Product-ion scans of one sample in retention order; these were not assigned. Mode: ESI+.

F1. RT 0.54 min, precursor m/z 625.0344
622.0289|1000 / 623.0321|315 / 540.0062|146 / 477.9893|56 / 558.0169|49 /
541.0092|35 / 393.9706|34 / 475.9939|32 / 455.9865|31 / 415.9718|22 /
413.9773|21

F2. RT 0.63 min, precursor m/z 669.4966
622.0289|1000 / 623.0366|268 / 602.0229|209 / 540.0072|177 / 562.0214|62 /
624.0311|62 / 455.9878|54 / 413.9821|50 / 185.9520|43 / 147.9883|41 /
518.0004|40

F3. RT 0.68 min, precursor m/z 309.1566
181.0488|1000 / 275.0914|958 / 225.0762|900 / 231.0654|467 / 260.0684|274 /
129.0258|181 / 276.0946|155 / 226.0804|118 / 151.0384|111 / 242.0581|100 /
182.0570|95 / 173.0525|88 / 214.0632|84 / 220.0368|80 / 160.0459|73 /
104.1078|72 / 180.0894|69 / 216.0441|64 / 188.0460|64 / 202.0586|60 /
259.0540|56 / 198.0351|55

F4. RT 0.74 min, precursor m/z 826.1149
622.0290|1000 / 188.0699|365 / 623.0256|146 / 205.0919|127 / 189.0734|78 /
203.0500|71 / 146.0605|61 / 226.1102|42 / 213.0757|38 / 644.0261|36 /
622.9722|35 / 372.9593|33

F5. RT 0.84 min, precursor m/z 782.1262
144.0793|1000 / 622.0290|155 / 145.0814|100 / 161.1063|77 / 623.0328|31

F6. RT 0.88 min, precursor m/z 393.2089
393.2091|1000 / 223.0626|151 / 149.0233|123 / 165.0580|107 / 136.0763|79 /
153.0181|71 / 353.9565|66 / 209.0532|62 / 179.9905|59 / 236.0574|58 /
275.0526|57 / 109.0649|55 / 138.9853|55 / 331.9650|55 / 95.0627|49 /
375.9579|49 / 129.1016|48 / 334.1331|48 / 231.0593|47 / 311.9491|46 /
313.1951|46

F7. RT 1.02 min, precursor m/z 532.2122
473.1439|1000 / 474.1464|359 / 265.0810|180 / 275.0933|165 / 342.1030|132 /
331.2178|78 / 275.0546|76 / 313.2025|74 / 458.1323|73 / 231.0652|72 /
276.0933|72 / 195.0877|56 / 383.1175|53 / 293.0754|50 / 351.0850|50 /
266.9699|47 / 349.1379|46 / 423.5177|45

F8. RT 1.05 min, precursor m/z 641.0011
602.0246|1000 / 603.0277|183 / 518.0051|143 / 582.0110|138 / 622.0275|106 /
393.9678|99 / 477.9836|97 / 497.9882|86 / 541.9977|85 / 538.0208|65 /
371.9667|58 / 562.0176|56 / 604.0208|51 / 540.0121|50 / 157.0204|49 /
289.9357|49 / 337.2094|48 / 638.0059|48 / 223.1472|46

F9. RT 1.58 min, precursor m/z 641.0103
602.0229|1000 / 603.0233|208 / 637.9771|104 / 518.0005|103 / 582.0224|101 /
601.9443|100 / 337.2065|82 / 619.9595|71 / 393.9734|64 / 520.0029|60 /
622.0274|58 / 435.9712|56 / 455.9974|56 / 497.9966|55 / 339.2189|50 /
270.9698|47 / 457.9917|47 / 311.0021|46

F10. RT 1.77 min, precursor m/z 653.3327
622.0283|1000 / 369.1331|562 / 317.0647|521 / 131.0003|456

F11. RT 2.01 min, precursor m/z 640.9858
602.0260|1000 / 539.9991|173 / 603.0282|166 / 582.0325|155 / 517.9954|144 /
562.0078|138 / 538.0011|109 / 158.0958|76 / 602.9932|70 / 543.6304|65 /
563.0136|65 / 331.9642|63 / 373.9619|62 / 397.0950|61 / 112.0873|60 /
122.0037|60 / 637.9718|60 / 617.9571|58 / 477.9933|56 / 337.2099|52

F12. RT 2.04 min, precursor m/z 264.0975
236.1050|1000 / 155.0614|519 / 231.0948|415 / 112.9933|348 / 170.0543|294 /
105.0715|281

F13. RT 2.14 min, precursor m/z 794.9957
263.1394|1000 / 110.0717|310 / 264.1429|248 / 464.2109|187 / 310.1407|164 /
729.9351|148 / 311.1320|142 / 711.9252|105 / 209.1031|98 / 792.3395|89 /
372.1702|83 / 273.1325|79 / 527.7485|79 / 235.1139|76 / 443.2143|74 /
213.0871|65 / 634.2983|64 / 577.2957|62 / 155.0836|59 / 350.1440|57 /
492.2257|57 / 731.9353|56

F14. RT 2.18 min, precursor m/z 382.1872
339.2176|1000 / 331.9520|830 / 355.9572|776 / 159.1172|715 / 291.1195|703 /
313.9373|703 / 245.9320|673 / 288.9301|661 / 259.1181|636 / 303.1486|624 /
233.0211|582 / 160.1206|576 / 207.0470|563 / 119.0846|545 / 217.0762|540 /
81.0311|533 / 247.9386|527 / 334.9429|527 / 248.9861|521 / 198.9931|497 /
295.2216|467

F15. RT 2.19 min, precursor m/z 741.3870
741.3892|1000 / 622.0276|21 / 540.0119|16 / 450.1168|14 / 155.0663|12

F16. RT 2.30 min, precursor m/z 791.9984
263.1384|1000 / 110.0710|680 / 310.1396|250 / 464.2135|209 / 311.1353|205 /
264.1405|155 / 213.0875|134 / 527.7402|132 / 155.0829|115 / 492.2162|110 /
577.2758|109 / 655.2871|107 / 400.1970|107 / 443.2048|90 / 350.1473|89 /
528.2415|86 / 283.1417|83 / 634.2983|79 / 615.7949|76 / 705.3358|75 /
627.2845|71 / 421.1818|70

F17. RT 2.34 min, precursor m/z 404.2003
339.2213|1000 / 319.1917|886 / 243.9349|788 / 232.0452|685 / 223.0509|668 /
291.2062|609 / 137.0599|576 / 193.1077|516 / 303.1336|478 / 391.2047|457 /
115.9566|451 / 177.0148|451 / 110.0711|435 / 404.2050|429

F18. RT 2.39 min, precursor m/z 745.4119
745.4174|1000 / 705.9939|43 / 743.1248|32 / 622.0409|31 / 742.3804|29 /
399.9478|26 / 159.0840|26 / 181.0520|24 / 637.3439|24 / 368.1310|24

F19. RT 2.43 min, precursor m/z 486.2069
427.1400|1000 / 428.1384|297 / 484.1955|108 / 133.0650|100 / 412.1092|77 /
291.0958|68 / 340.0924|63 / 383.1429|63 / 233.0903|61 / 383.1201|58 /
115.0532|58 / 351.1117|53 / 200.0793|52 / 228.1460|52 / 429.1446|52 /
245.0412|51 / 367.9435|51 / 230.0423|51 / 412.0606|51 / 295.1101|49

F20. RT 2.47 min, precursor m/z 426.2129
180.1013|1000 / 392.1953|248 / 221.0867|227 / 339.2198|227 / 108.0723|223 /
235.0699|197 / 337.2119|190 / 298.1283|188 / 185.1130|183

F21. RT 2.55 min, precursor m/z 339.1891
164.0700|1000 / 136.0746|718 / 182.0793|136 / 165.0713|65 / 137.0767|59 /
183.0840|39 / 220.8631|34 / 181.1210|33 / 277.0690|32 / 314.2068|31 /
294.1935|31

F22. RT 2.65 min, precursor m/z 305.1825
180.1022|1000 / 138.0906|198 / 124.0747|164 / 245.1620|134 / 181.1031|99 /
120.0786|98 / 108.0785|73 / 166.0875|64 / 246.1543|62 / 167.0362|61 /
162.0885|53 / 255.0434|48 / 122.0890|44 / 166.0681|43 / 215.1152|42

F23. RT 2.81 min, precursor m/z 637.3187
344.1740|1000 / 343.1639|481 / 637.3219|308 / 345.1771|225 / 602.0210|208 /
469.2602|188 / 512.2416|152 / 470.2623|139 / 339.2152|67 / 633.8403|64 /
634.3297|60 / 344.1171|57 / 471.2604|52 / 346.1726|44 / 582.0259|38 /
468.2503|38 / 601.9716|38 / 551.2318|35 / 622.0324|34 / 361.1349|33 /
192.1025|30 / 343.1145|29

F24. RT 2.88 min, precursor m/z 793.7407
213.0868|1000 / 183.1469|305 / 284.1253|272 / 339.2001|224 / 211.1420|197 /
197.1282|166 / 185.0936|151 / 514.1899|150 / 443.1330|147 / 214.0917|114 /
169.1360|91 / 101.0726|87 / 622.0305|86 / 298.1779|84 / 285.1304|80 /
711.9255|79 / 230.1186|73 / 203.0674|73 / 185.0597|71 / 410.2367|68 /
419.0972|64 / 494.2602|61

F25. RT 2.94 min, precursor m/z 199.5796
183.0276|1000 / 177.0609|720 / 139.0535|548 / 165.0707|507 / 178.0628|367 /
113.1063|345 / 184.0225|288 / 196.0765|258 / 166.0695|235 / 174.9847|169 /
128.0562|126 / 152.0582|123 / 174.9506|120

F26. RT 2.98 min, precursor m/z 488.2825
196.1060|1000 / 178.0956|290 / 197.1105|134 / 488.2873|124 / 474.3552|104 /
110.0718|77 / 256.1195|54 / 233.0763|43 / 176.0720|41 / 123.0426|40 /
198.0725|38 / 261.1312|38 / 397.1940|34 / 392.1100|32 / 381.1207|31 /
129.1036|31 / 257.0177|31 / 179.0984|31 / 116.0749|30 / 156.0859|30

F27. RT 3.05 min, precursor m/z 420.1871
261.1022|1000 / 294.1334|464 / 295.1396|203 / 262.1064|171 / 289.0963|135 /
249.1333|102 / 234.1135|93 / 420.1927|83 / 374.1863|73 / 296.1426|60 /
313.2144|56 / 289.0638|55 / 375.1909|54 / 147.9822|53 / 284.1299|48 /
142.0707|46 / 265.0862|46 / 368.1733|45 / 337.2214|45

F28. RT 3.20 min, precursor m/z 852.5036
852.5109|1000 / 850.4832|15 / 622.0266|12 / 200.1356|11 / 289.2108|11 /
430.3264|10 / 160.0531|8 / 311.1799|8 / 451.2350|8 / 448.0474|8 /
368.1638|8 / 147.0535|8 / 340.1835|8 / 736.1629|7 / 593.6763|7

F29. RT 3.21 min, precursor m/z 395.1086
257.0450|1000 / 245.0459|314 / 377.1042|283 / 258.0462|132 / 378.1042|97 /
229.0511|94 / 395.1117|56 / 257.0052|54 / 270.0556|52 / 379.1061|51 /
246.0493|44 / 269.0409|36 / 359.0940|36 / 259.0560|35 / 271.0680|32 /
337.1813|32 / 211.0781|31 / 337.2141|31 / 157.0555|31 / 133.0594|30 /
194.1172|30 / 290.0944|29

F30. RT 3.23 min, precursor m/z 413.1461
413.1506|1000 / 367.1440|865 / 368.1464|258 / 261.1055|233 / 228.0456|105 /
107.0474|103 / 294.1105|87 / 265.1417|68 / 229.0485|57 / 136.0773|49 /
172.1135|48 / 110.0698|47 / 307.1099|46 / 209.0751|44 / 187.1128|43 /
261.0698|43 / 169.0188|42 / 93.0721|41 / 115.1125|41 / 239.1144|41 /
365.1459|41 / 110.0300|38

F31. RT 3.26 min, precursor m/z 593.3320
468.2499|1000 / 345.1796|898 / 593.3361|675 / 344.1716|661 / 470.2662|644 /
343.1632|396 / 469.2502|306 / 346.1834|214 / 471.2692|146 / 166.0852|141 /
591.3135|139 / 180.1010|128 / 126.0905|60 / 466.2328|59 / 347.1855|52 /
303.1645|47 / 563.3181|47 / 438.2350|46 / 272.0726|45 / 161.0824|44 /
301.1565|44 / 181.1046|43

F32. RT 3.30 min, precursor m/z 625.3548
622.0291|1000 / 623.0329|302 / 540.0067|144 / 468.2489|75 / 477.9884|63 /
558.0181|49 / 393.9709|41 / 344.1720|39 / 593.3334|39 / 541.0090|37 /
475.9927|36 / 455.9876|32 / 469.2531|27 / 413.9766|24 / 331.9538|24 /
415.9732|22

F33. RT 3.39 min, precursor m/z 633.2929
508.2131|1000 / 401.1388|919 / 383.1272|696 / 633.2947|468 / 509.2234|347 /
595.3504|293 / 402.1393|276 / 470.2600|222 / 345.1814|196 / 384.1247|187 /
622.0173|132 / 596.3538|125 / 399.1012|117 / 471.2726|117 / 398.0885|100 /
510.2142|68 / 180.1030|63 / 526.2177|59 / 524.1863|58 / 357.1476|51 /
506.1938|51 / 464.2150|49

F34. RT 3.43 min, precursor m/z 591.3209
470.2643|1000 / 345.1806|665 / 466.2321|592 / 344.1715|399 / 299.1380|318 /
300.1832|252 / 343.1641|220 / 299.1747|159 / 467.2368|155 / 468.2462|137 /
591.3170|95 / 425.2665|88 / 300.1433|71 / 301.1814|61 / 469.2625|50 /
166.0869|47 / 406.2134|39 / 471.2687|35 / 303.1717|30 / 285.1609|29 /
271.1429|27 / 407.2110|26

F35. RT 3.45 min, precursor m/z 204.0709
139.0536|1000 / 167.0684|933 / 189.0105|725 / 175.0318|681 / 195.0625|664 /
177.0539|620 / 174.0126|394 / 115.0491|368 / 155.0490|322 / 173.0141|319 /
140.0517|310 / 152.0583|296 / 191.0184|296 / 171.0455|293 / 168.0732|284 /
188.0277|278 / 150.0283|275 / 195.0435|249 / 178.0583|244 / 202.0197|229 /
171.0693|226 / 126.0501|223

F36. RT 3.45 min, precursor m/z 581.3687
456.2886|1000 / 331.2015|401 / 581.3685|394 / 457.2892|195 / 137.0612|90 /
289.1958|88 / 180.1008|75 / 304.1674|75 / 342.1470|65 / 126.0897|64 /
151.0778|57 / 412.6748|54 / 152.1074|52 / 314.0766|52 / 331.1664|51 /
579.2640|51 / 180.0435|49 / 245.0463|48 / 505.2806|47

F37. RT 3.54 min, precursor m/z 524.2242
294.1117|1000 / 107.0483|494 / 400.1527|396 / 236.1059|379 / 188.0694|264 /
398.2431|228 / 295.1154|210 / 273.1586|206 / 401.1634|123 / 311.1387|96 /
399.2520|73 / 108.0534|62 / 237.1102|60 / 144.0812|56 / 205.0946|55 /
274.1581|44 / 189.0755|43 / 130.0653|42 / 234.0916|39 / 235.0954|37 /
340.1296|35 / 165.0537|35

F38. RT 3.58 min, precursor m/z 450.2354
325.1548|1000 / 430.3312|867 / 431.3340|341 / 326.1575|220 / 128.0705|159 /
310.1315|69 / 273.2210|64 / 255.2074|44 / 265.1325|43 / 161.1318|39 /
450.2350|36 / 250.1138|35 / 251.1165|34 / 266.1383|32 / 432.3339|28 /
274.2292|22 / 164.0725|21

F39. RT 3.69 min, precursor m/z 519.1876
519.1879|1000 / 473.1890|235 / 474.1905|143 / 367.1328|83 / 475.1954|49 /
107.0495|43 / 121.0264|42 / 413.1451|38 / 400.1558|37 / 211.1172|37 /
473.1301|36 / 499.1617|34 / 255.1172|33 / 97.0634|31 / 325.1508|31 /
252.1017|30 / 413.0470|28 / 193.0525|28 / 263.1279|27 / 399.2760|26 /
398.3385|26 / 401.1755|26

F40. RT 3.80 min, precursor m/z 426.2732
301.1897|1000 / 426.2780|353 / 302.1926|263 / 300.1813|204 / 241.1758|75 /
272.1538|74 / 410.3062|59 / 227.1572|47 / 271.1441|44 / 180.0997|44 /
339.2292|41 / 122.0949|41 / 284.1611|40 / 392.2919|35 / 136.1088|33 /
303.2056|29 / 301.1219|26 / 123.0453|25 / 271.1035|24 / 241.1411|24 /
213.1470|23 / 123.1174|23

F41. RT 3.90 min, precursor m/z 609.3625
484.2795|1000 / 359.1943|642 / 609.3604|487 / 180.1039|381 / 485.2875|246 /
303.1680|191 / 360.2010|141 / 181.1041|127 / 166.0819|120 / 301.1578|120 /
195.1011|105 / 258.1284|75 / 303.1369|75 / 357.1803|74 / 302.1700|67 /
361.1685|66 / 358.2029|64 / 467.1978|63 / 486.2868|63 / 484.1885|57 /
216.1094|56 / 126.0924|52

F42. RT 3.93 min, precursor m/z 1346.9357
274.0919|1000 / 204.0865|491 / 292.1017|394 / 186.0754|363 / 366.1423|213 /
144.0665|164 / 217.0821|153 / 138.0539|144 / 126.0549|144 / 275.0938|132 /
168.0635|126 / 197.0461|123 / 167.0342|118 / 189.0866|88 / 256.0808|86 /
288.1181|80 / 214.0733|70 / 205.0904|67 / 161.0932|59 / 187.0788|58 /
1097.5830|58 / 276.0967|54

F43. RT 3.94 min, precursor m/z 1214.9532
274.0925|1000 / 204.0859|423 / 292.1025|373 / 217.0805|287 / 186.0756|223 /
197.0442|155 / 256.0855|149 / 126.0543|130 / 189.0882|115 / 275.0946|110 /
138.0559|109 / 167.0329|109 / 144.0647|101 / 214.0731|100 / 288.1200|84 /
215.0581|70 / 366.1399|67 / 179.0315|64 / 316.1128|58 / 154.0519|58 /
1097.5889|51 / 495.1786|50

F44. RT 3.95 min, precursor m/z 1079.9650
274.0932|1000 / 217.0826|348 / 292.1046|318 / 204.0870|308 / 186.0763|270 /
167.0337|244 / 197.0439|214 / 288.1185|187 / 275.0993|161 / 144.0637|144 /
126.0527|130 / 179.0362|127 / 168.0642|126 / 189.0856|117 / 256.0836|105 /
121.0279|99 / 232.0855|78 / 138.0545|77 / 293.1013|74 / 161.0938|69 /
495.1752|66 / 474.1812|58

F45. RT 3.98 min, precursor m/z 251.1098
182.0497|1000 / 134.0461|458 / 165.0233|144 / 194.0511|68 / 183.0512|62 /
152.0553|60 / 149.9985|50 / 184.0494|36 / 167.0267|35 / 140.0272|30 /
109.0512|26

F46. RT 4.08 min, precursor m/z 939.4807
571.3251|1000 / 549.3423|511 / 572.3327|304 / 550.3439|203 / 446.2398|119 /
448.2563|87 / 300.1872|77 / 425.2695|75 / 573.3300|71 / 447.2441|53 /
299.1692|29 / 424.2544|26 / 572.2651|23 / 571.2090|21 / 168.0695|20 /
551.3393|20

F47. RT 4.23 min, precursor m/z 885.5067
885.5090|1000 / 468.2534|465 / 593.3306|412 / 760.4146|313 / 343.1615|238 /
594.3362|227 / 469.2510|146 / 761.4429|109 / 883.5041|100 / 456.2466|89 /
591.3146|78 / 337.1957|74 / 305.1854|72 / 762.4484|69 / 581.3295|63 /
193.0882|61 / 261.1422|56 / 594.2909|56 / 156.0757|51 / 622.0356|51 /
373.1790|48

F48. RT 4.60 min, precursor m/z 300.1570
169.0652|1000 / 141.0682|599 / 197.0588|361 / 215.0711|315 / 187.0747|179 /
131.0498|146 / 170.0685|90 / 93.0684|84 / 151.1026|82 / 163.0689|75 /
121.0992|65 / 147.0472|65 / 123.1144|62 / 142.0703|62 / 77.0163|55 /
138.0318|55 / 149.0572|53 / 115.0467|52 / 148.0393|52 / 157.0673|50 /
197.1246|50 / 214.1077|48

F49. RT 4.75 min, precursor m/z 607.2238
315.0482|1000 / 316.0487|173 / 180.1003|120 / 484.2534|88 / 331.1658|71 /
197.0807|50 / 317.1437|50 / 480.1338|46 / 179.1159|44 / 126.0890|40 /
137.0592|40 / 480.0939|40 / 485.2682|39 / 161.0975|36 / 479.1252|36 /
215.0572|35 / 588.3156|33 / 343.1646|31 / 481.1352|31 / 407.1005|29

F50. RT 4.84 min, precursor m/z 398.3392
398.3411|1000 / 98.0960|7

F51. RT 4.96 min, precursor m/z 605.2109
480.1284|1000 / 481.1319|334 / 315.0510|150 / 482.1347|61 / 126.0901|46 /
605.2147|40 / 406.0922|24

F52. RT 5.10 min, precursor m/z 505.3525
256.1925|1000 / 255.1855|859 / 381.2776|220 / 257.1996|197 / 505.3561|163 /
380.2722|159 / 382.2849|99 / 180.0982|60 / 241.1684|49 / 378.2585|38 /
242.1699|35 / 487.3613|28 / 503.3399|27 / 383.2849|25 / 122.0970|23 /
309.0918|21 / 366.2472|21 / 263.0889|20

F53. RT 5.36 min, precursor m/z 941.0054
187.1079|1000 / 209.0920|131 / 129.1021|111 / 188.1108|99 / 499.2848|61 /
242.1862|54 / 298.1434|53 / 316.1518|45 / 646.3582|37 / 410.2368|35 /
463.2119|30 / 720.3556|29 / 181.0943|28 / 721.3558|28 / 143.1161|28 /
849.3988|28 / 102.0547|25 / 210.0949|24 / 300.1548|24 / 228.1322|22 /
311.1657|21 / 327.2034|20

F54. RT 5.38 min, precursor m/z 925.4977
187.1077|1000 / 922.0065|143 / 499.2996|124 / 129.1022|115 / 188.1084|108 /
209.0904|104 / 242.1866|90 / 473.3015|77 / 593.2592|71 / 465.1691|65 /
835.3994|60 / 304.1412|59 / 181.0979|58 / 612.3735|58 / 298.1424|50 /
706.3246|48 / 472.3048|48 / 514.2479|46 / 923.0138|43 / 578.2511|42 /
327.1777|41 / 304.1835|41

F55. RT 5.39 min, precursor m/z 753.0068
187.1065|1000 / 409.1624|297 / 129.1015|171 / 188.1097|121 / 181.0971|108 /
242.1861|86 / 479.1789|83 / 228.1349|71 / 254.1502|71 / 410.1619|69 /
600.2876|69 / 365.2083|68 / 499.2749|66 / 557.2920|66 / 607.2584|66 /
195.1127|65 / 348.1494|64 / 209.0787|63 / 298.1393|62 / 311.1787|58 /
155.0714|57 / 200.1347|54

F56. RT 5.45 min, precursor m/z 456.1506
263.0816|1000 / 281.0916|333 / 309.0878|252 / 264.0823|175 / 137.0613|110 /
456.1556|78 / 159.1154|69 / 282.0930|69 / 291.0730|61 / 107.0851|51 /
206.0852|46 / 239.1095|44 / 310.0814|44 / 213.1561|42 / 307.0937|41 /
189.1054|38 / 189.1681|35 / 207.0874|35 / 235.0887|35 / 271.1135|34 /
280.1135|33 / 161.1358|30

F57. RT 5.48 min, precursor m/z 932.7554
187.1066|1000 / 188.1102|137 / 209.0922|113 / 129.1028|107 / 298.1377|72 /
316.1481|65 / 499.2883|61 / 242.1862|46 / 187.0716|46 / 650.2878|44 /
834.4259|44 / 525.1862|42 / 849.4073|37 / 410.2380|35 / 612.3779|31 /
481.2830|30 / 720.3754|29 / 102.0551|28 / 821.3970|28 / 327.1796|28 /
635.3156|27 / 101.0705|26

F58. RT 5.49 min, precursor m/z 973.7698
187.1082|1000 / 188.1068|199 / 209.0912|174 / 316.1502|135 / 318.1104|100 /
84.0799|98 / 242.1873|96 / 187.0730|89 / 319.1094|87 / 619.3557|79 /
339.2050|68 / 143.1185|67 / 850.4200|65 / 129.1009|60 / 213.1179|60 /
908.8015|60 / 180.1024|59 / 243.1306|57 / 86.0919|55 / 315.1583|55 /
227.1104|54 / 428.2130|54

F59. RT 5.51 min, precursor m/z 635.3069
349.1432|1000 / 367.1560|500 / 331.1342|224 / 456.2174|198 / 510.2274|197 /
350.1506|188 / 635.3126|188 / 242.0651|114 / 511.2334|106 / 385.1425|99 /
457.2141|88 / 368.1629|81 / 180.1004|81 / 386.1413|74 / 361.1420|71 /
285.1335|62 / 332.1318|61 / 379.1523|52 / 343.1249|48 / 510.1820|47 /
214.1314|45 / 372.1683|45

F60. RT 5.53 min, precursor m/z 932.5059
187.1077|1000 / 188.1120|108 / 209.0915|104 / 499.2869|97 / 129.1012|92 /
316.1504|65 / 298.1397|56 / 612.3769|37 / 849.4068|36 / 86.0968|33 /
181.0967|28 / 720.3581|28 / 500.2899|28 / 428.2451|27 / 525.1920|27 /
84.0810|26 / 300.1563|23 / 299.1408|23 / 136.0744|23 / 242.1861|23 /
683.4105|22 / 410.2443|21

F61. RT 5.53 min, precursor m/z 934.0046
187.1073|1000 / 209.0911|125 / 188.1087|106 / 129.1021|97 / 499.2939|80 /
298.1385|61 / 316.1541|38 / 259.0888|36 / 242.1839|36 / 181.0955|36 /
102.0552|36 / 720.3598|32 / 428.2484|30 / 463.2135|30 / 479.1809|29 /
849.4001|28 / 86.0975|26 / 300.1544|25 / 240.1352|23 / 410.2442|22 /
612.3665|22 / 500.2858|22

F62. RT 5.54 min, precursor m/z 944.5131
201.1228|1000 / 120.0808|178 / 129.1044|150 / 209.0892|146 / 202.1228|90 /
203.1280|79 / 499.3009|75 / 228.1299|70 / 187.1407|69 / 242.1877|60 /
422.1559|55 / 330.1604|52 / 349.1415|51 / 180.0977|50 / 258.1096|49 /
231.1380|47 / 424.2398|47 / 481.2865|47 / 312.1706|45 / 213.1178|44 /
187.1054|44 / 259.1395|44

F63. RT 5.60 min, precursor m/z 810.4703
354.1195|1000 / 810.4789|456 / 196.0966|446 / 355.1254|172 / 191.1759|135 /
372.1365|121 / 215.1772|104 / 205.1923|102 / 178.0858|99 / 439.3622|78 /
189.1673|76 / 261.1850|70 / 95.0835|68 / 243.2086|65 / 227.1763|61 /
413.2583|59 / 180.0993|57 / 247.1682|57 / 209.0700|56 / 155.0768|53 /
109.0991|52 / 533.1978|50

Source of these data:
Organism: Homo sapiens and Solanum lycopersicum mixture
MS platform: maXis
Run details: material: mixture of human serum (NIST SRM 1950), human fecal extracts and tomato seedling extract; extract: 70/30 methanol/water, SPE Oasis HLB; serum percent: 50
Project: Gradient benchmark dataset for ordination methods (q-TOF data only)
